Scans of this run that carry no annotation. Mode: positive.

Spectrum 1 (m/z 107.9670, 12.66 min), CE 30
mz,intensity
75.1120,58
78.4463,67
79.3854,74
80.0496,100
90.4787,62
90.4852,67

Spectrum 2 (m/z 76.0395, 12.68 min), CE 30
mz,intensity
58.0654,100
65.1511,52
73.3214,47
76.0392,77

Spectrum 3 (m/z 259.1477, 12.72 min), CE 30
mz,intensity
62.9820,12
154.9689,100
179.1687,14
217.8524,15

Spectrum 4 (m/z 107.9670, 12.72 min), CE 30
mz,intensity
53.4312,45
72.9147,46
80.0495,100
84.6286,50
87.7007,47

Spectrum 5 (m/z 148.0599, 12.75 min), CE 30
mz,intensity
74.0757,18
84.0444,100
115.0937,19
148.0598,22

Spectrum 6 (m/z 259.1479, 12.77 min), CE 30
mz,intensity
57.6010,9
63.3593,9
75.2577,10
93.5989,9
146.0596,10
154.9697,100
167.6311,11
207.1794,11
218.4426,28
218.4648,10

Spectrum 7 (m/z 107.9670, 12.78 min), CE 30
mz,intensity
67.9429,56
80.0496,100

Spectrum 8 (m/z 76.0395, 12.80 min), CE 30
mz,intensity
58.0654,100

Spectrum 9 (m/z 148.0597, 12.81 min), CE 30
mz,intensity
63.0067,17
84.0444,100
102.0552,21
137.1372,15

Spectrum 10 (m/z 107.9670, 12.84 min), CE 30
mz,intensity
50.7159,60
53.6058,68
58.7932,70
66.7410,56
71.6658,70
80.0496,100
85.0100,68

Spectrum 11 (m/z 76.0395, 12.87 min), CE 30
mz,intensity
50.7536,81
64.2856,76
64.7035,79
76.0394,100

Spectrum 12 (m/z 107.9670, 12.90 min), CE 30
mz,intensity
54.0575,42
80.0495,100
91.8887,45

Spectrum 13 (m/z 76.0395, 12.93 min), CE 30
mz,intensity
51.5335,47
58.0656,98
59.7584,52
61.6719,56
63.6058,49
76.0393,100

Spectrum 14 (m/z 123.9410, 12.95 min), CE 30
mz,intensity
96.0447,100

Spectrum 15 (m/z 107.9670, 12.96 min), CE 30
mz,intensity
77.4182,100
80.0493,90

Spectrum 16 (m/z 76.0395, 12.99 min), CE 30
mz,intensity
58.0655,74
71.0112,61
76.0392,100

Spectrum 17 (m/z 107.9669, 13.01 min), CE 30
mz,intensity
50.9922,67
80.0494,100

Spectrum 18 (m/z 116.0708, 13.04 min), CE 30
mz,intensity
70.0653,100
116.0707,25

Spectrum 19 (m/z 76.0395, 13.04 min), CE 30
mz,intensity
57.5111,43
58.0037,48
58.0654,100
61.7535,45
76.0395,53

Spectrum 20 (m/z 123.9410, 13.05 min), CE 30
mz,intensity
66.0002,84
96.0450,100

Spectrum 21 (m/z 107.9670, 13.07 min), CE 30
mz,intensity
50.9691,40
54.5994,49
58.5070,39
80.0494,100
80.5478,42

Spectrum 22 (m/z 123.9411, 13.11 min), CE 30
mz,intensity
91.0285,59
96.0444,100
109.9789,58

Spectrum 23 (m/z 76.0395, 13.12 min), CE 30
mz,intensity
58.0655,40
68.0277,21
76.0394,100

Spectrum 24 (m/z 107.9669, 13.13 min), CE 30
mz,intensity
53.9794,49
80.0495,100

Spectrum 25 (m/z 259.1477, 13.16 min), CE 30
mz,intensity
56.8363,19
74.7928,18
76.5967,18
78.3866,19
94.4968,18
96.3779,17
154.9697,100
181.6012,17
211.7129,25
217.2424,99
220.7985,21

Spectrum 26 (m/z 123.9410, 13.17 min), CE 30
mz,intensity
69.0098,56
80.9499,62
96.0440,100

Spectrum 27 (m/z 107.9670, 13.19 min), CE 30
mz,intensity
51.2567,25
80.0496,100

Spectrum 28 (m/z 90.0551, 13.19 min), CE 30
mz,intensity
72.0809,100

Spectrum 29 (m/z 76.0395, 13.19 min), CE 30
mz,intensity
58.0654,100
76.0395,93

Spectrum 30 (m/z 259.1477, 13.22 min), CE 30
mz,intensity
53.5952,18
56.1490,19
106.9727,18
154.9690,100
219.7039,29

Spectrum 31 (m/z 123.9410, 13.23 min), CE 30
mz,intensity
65.0457,57
80.0496,75
90.0037,69
96.0443,100

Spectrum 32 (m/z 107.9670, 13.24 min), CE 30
mz,intensity
51.3901,45
80.0494,100

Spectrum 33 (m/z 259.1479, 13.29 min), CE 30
mz,intensity
56.9592,15
67.0983,17
154.9694,100
217.2309,39

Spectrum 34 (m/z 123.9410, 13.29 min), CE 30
mz,intensity
79.0544,74
80.0493,88
83.0605,100
121.8357,76

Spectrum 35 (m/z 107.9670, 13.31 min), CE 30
mz,intensity
50.0421,42
53.9434,48
80.0494,100

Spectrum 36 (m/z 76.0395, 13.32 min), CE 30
mz,intensity
55.4634,55
58.0656,73
68.2068,54
76.0396,100

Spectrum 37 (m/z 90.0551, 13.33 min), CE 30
mz,intensity
72.0810,100

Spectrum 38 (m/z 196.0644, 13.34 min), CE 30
mz,intensity
81.0700,29
84.0446,31
95.0858,26
196.0646,100

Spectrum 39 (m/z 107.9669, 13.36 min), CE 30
mz,intensity
56.4642,89
67.6878,100
98.3568,84

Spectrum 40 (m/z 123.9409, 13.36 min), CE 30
mz,intensity
65.0438,52
76.9101,49
83.0603,61
96.0444,100

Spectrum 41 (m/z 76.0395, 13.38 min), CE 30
mz,intensity
58.0656,61
76.0395,100

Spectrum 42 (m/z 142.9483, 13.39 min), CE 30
mz,intensity
133.0590,100

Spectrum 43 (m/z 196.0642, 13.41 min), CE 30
mz,intensity
81.0700,21
84.0446,29
95.0856,31
196.0645,100

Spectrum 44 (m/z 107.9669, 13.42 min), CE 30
mz,intensity
58.8744,49
63.1358,52
74.7671,47
80.0496,100

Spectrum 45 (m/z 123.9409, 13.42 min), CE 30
mz,intensity
60.0536,62
61.9670,65
96.0443,100

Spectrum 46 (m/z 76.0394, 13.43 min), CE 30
mz,intensity
58.0653,63
76.0395,100

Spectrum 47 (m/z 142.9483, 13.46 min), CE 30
mz,intensity
57.0494,91
95.0498,100
118.1198,87

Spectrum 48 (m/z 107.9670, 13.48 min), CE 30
mz,intensity
69.9244,97
103.9643,100

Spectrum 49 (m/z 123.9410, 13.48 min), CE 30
mz,intensity
96.0442,100

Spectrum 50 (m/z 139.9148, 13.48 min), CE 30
mz,intensity
82.3764,100

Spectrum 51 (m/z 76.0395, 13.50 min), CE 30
mz,intensity
58.0655,71
76.0394,100

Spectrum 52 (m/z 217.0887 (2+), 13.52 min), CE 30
mz,intensity
53.0391,6
54.0426,4
56.3238,4
57.0703,9
58.0737,6
78.0432,4
95.0492,15
96.0526,22
105.0444,5
106.0483,6
141.4335,4
142.9958,72
143.9995,100
160.0220,61
161.0260,97
217.0895,18
219.7094,5
271.8794,4

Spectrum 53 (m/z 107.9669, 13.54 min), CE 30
mz,intensity
79.0918,92
80.0492,100

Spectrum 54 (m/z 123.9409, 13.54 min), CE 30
mz,intensity
64.0513,93
94.8995,88
96.0443,100

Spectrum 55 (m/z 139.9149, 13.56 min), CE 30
mz,intensity
51.5891,76
66.8519,72
116.9723,100
117.2257,67

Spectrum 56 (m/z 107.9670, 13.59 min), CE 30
mz,intensity
58.6320,71
80.0497,100

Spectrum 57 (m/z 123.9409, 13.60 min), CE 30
mz,intensity
96.0445,100

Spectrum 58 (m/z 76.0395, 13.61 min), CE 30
mz,intensity
58.0655,100
76.0397,78

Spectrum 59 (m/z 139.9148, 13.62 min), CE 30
mz,intensity
52.0317,49
65.8973,49
71.4030,60
90.2212,53
116.9720,100

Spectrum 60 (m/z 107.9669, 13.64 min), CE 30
mz,intensity
80.0492,100

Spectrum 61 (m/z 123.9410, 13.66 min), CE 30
mz,intensity
57.9402,80
83.0603,100

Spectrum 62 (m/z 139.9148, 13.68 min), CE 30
mz,intensity
66.4592,72
113.6374,79
116.9719,100

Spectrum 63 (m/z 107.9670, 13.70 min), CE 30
mz,intensity
57.4007,97
67.1866,93
89.0578,77
95.5641,91
99.8214,95
100.5569,100

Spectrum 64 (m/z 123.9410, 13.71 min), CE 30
mz,intensity
54.9861,91
74.9333,71
96.0452,100

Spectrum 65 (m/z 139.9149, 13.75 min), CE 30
mz,intensity
55.0483,98
98.0409,100
103.9644,95

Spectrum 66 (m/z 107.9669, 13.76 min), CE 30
mz,intensity
56.1483,47
80.0497,100
95.6086,53

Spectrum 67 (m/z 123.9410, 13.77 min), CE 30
mz,intensity
58.5880,92
60.7264,90
69.8666,86
70.7274,100
99.4383,86

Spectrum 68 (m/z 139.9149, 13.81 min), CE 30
mz,intensity
59.9131,91
84.4740,98
89.7824,84
94.3689,90
111.2192,87
129.4670,100

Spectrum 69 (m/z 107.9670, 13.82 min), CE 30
mz,intensity
56.5078,47
62.7956,43
66.6410,54
69.2872,51
80.0497,100
98.5436,50
98.8184,58

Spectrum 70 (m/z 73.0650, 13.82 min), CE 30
mz,intensity
55.0546,100
73.0651,22

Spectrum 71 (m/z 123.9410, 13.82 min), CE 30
mz,intensity
96.0441,100

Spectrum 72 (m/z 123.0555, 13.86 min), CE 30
mz,intensity
80.0497,13
123.0555,100

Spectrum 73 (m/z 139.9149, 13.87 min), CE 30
mz,intensity
50.8732,77
52.4311,74
56.7497,71
59.5023,85
63.4575,72
86.6694,75
97.1395,66
99.3796,66
116.9727,100
131.8559,85

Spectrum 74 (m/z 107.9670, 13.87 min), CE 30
mz,intensity
80.0495,100
96.0364,54

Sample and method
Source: Arabidopsis thaliana
MS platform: Thermo Q Exactive HF hybrid Orbitrap
Sample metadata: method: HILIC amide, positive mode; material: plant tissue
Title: Arabidopsis Nit1 knockout metabolomics
